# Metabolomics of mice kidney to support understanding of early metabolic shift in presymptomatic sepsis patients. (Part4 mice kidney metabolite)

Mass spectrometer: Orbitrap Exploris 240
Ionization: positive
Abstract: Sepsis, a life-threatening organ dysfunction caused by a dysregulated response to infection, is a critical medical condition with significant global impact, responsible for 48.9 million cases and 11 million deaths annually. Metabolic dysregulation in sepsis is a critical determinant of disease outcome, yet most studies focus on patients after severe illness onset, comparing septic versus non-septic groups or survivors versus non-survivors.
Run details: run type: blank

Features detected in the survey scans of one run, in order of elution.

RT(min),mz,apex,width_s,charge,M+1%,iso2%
6.46,174.112,6.8e4,6,-,-,-
6.46,162.112,2.4e4,30,-,-,-
6.46,115.039,2.2e4,11,-,-,-
6.47,460.239,1.9e5,3,-,-,-
6.47,243.122,4.7e4,10,-,-,-
6.47,122.060,3.9e4,7,-,-,-
6.47,138.091,3.3e4,12,-,-,-
6.47,162.128,3.3e4,36,-,-,-
6.47,99.055,2.8e4,10,-,-,-
6.47,195.101,2.2e4,6,-,-,-
6.49,158.118,2.2e5,5,-,-,-
6.49,328.197,2.0e5,3,-,-,-
6.49,222.149,1.4e5,5,-,-,-
6.49,180.099,1.3e5,4,-,-,-
6.49,212.126,7.0e4,4,-,-,-
6.49,159.113,4.9e4,79,-,-,-
6.49,202.180,3.4e4,77,-,-,-
6.49,481.818,2.2e4,8,-,-,-
6.50,179.128,8.6e4,7,-,-,-
6.50,752.733,8.0e4,2,3,116,-
6.50,185.080,3.4e4,24,-,-,-
6.50,182.154,3.0e4,8,-,-,-
6.51,218.139,7.2e4,4,-,-,-
6.51,209.165,5.2e4,3,-,-,-
6.51,191.154,3.7e4,33,-,-,-
6.51,281.899,2.8e4,17,-,-,-
6.51,100.039,2.2e4,17,-,-,-
6.52,446.260,4.5e5,3,-,-,-
6.52,665.289,1.2e5,3,2,74,-
6.52,191.128,7.6e4,6,-,-,-
6.52,125.060,4.2e4,41,-,-,-
6.52,198.113,2.5e4,17,-,-,-
6.52,85.101,2.3e4,9,-,-,-
6.53,673.358,4.6e5,3,2,63,-
6.53,314.217,1.7e5,3,-,-,-
6.53,297.191,1.7e5,3,-,-,-
6.53,160.133,1.1e5,3,-,-,-
6.53,114.128,7.4e4,3,-,-,-
6.53,684.349,6.1e4,3,-,-,-
6.53,157.086,6.0e4,26,-,-,-
6.53,290.160,4.1e4,3,-,-,-
6.53,185.128,3.2e4,25,-,-,-
6.53,201.123,2.9e4,75,-,-,-
6.54,195.088,2.0e5,4,-,-,-
6.54,418.265,1.8e5,3,-,-,-
6.54,99.044,1.3e5,8,-,-,-
6.54,506.317,5.8e4,4,-,-,-
6.54,190.159,4.6e4,19,-,-,-
6.54,269.211,2.3e4,4,-,-,-
6.55,372.202,3.8e5,3,-,-,-
6.55,504.265,1.5e5,3,-,-,-
6.55,213.073,9.0e4,3,-,-,-
6.55,197.080,6.0e4,5,-,-,-
6.55,168.138,3.3e4,17,-,-,-
6.55,170.154,2.2e4,13,-,-,-
6.57,115.037,1.1e5,83,-,-,-
6.57,171.169,4.0e4,68,-,-,-
6.57,342.212,3.9e4,3,-,-,-
6.57,241.105,3.8e4,28,-,-,-
6.57,236.164,2.4e4,10,-,-,-
6.58,223.154,2.7e5,6,-,-,-
6.58,147.102,4.7e4,5,-,-,-
6.58,80.948,3.6e4,33,-,-,-
6.58,119.019,3.1e4,76,-,-,-
6.59,372.223,2.2e5,4,-,-,-
6.59,177.091,7.7e4,5,-,-,-
6.59,239.089,3.2e4,19,-,-,-
6.59,124.076,2.4e4,8,-,-,-
6.59,279.159,2.3e4,6,-,-,-
6.60,490.286,3.7e5,4,-,-,-
6.60,643.533,1.1e5,3,-,-,-
6.60,643.367,9.4e4,3,3,86,-
6.60,312.166,9.3e4,3,-,-,-
6.60,772.438,6.2e4,3,-,-,-
6.60,155.118,4.5e4,17,-,-,-
6.60,188.143,3.2e4,23,-,-,-
6.61,225.160,2.8e5,4,-,-,-
6.61,772.038,1.1e5,3,-,-,-
6.61,771.838,1.1e5,3,-,-,-
6.61,363.249,9.8e4,3,-,-,-
6.61,331.223,5.6e4,3,-,-,-
6.61,245.137,3.6e4,9,-,-,-
6.61,267.120,3.5e4,19,-,-,-
6.61,177.993,2.3e4,6,-,-,-
6.62,187.096,2.2e5,4,-,-,-
6.62,794.921,1.9e5,3,2,85,-
6.62,111.080,1.2e5,13,-,-,-
6.62,548.291,9.7e4,3,-,-,-
6.62,209.078,8.4e4,4,-,-,-
6.62,99.080,7.4e4,25,-,-,-
6.62,204.123,6.4e4,10,-,-,-
6.62,168.066,6.4e4,12,-,-,-
6.62,216.159,2.6e4,6,-,-,-
6.64,358.244,1.2e5,3,-,-,-
6.64,462.291,1.2e5,4,-,-,-
6.64,314.175,1.1e5,3,-,-,-
6.64,136.076,6.8e4,6,-,-,-
6.64,134.996,3.4e4,72,-,-,-
6.64,94.065,2.2e4,7,-,-,-
6.65,334.223,3.5e5,3,1,20,-
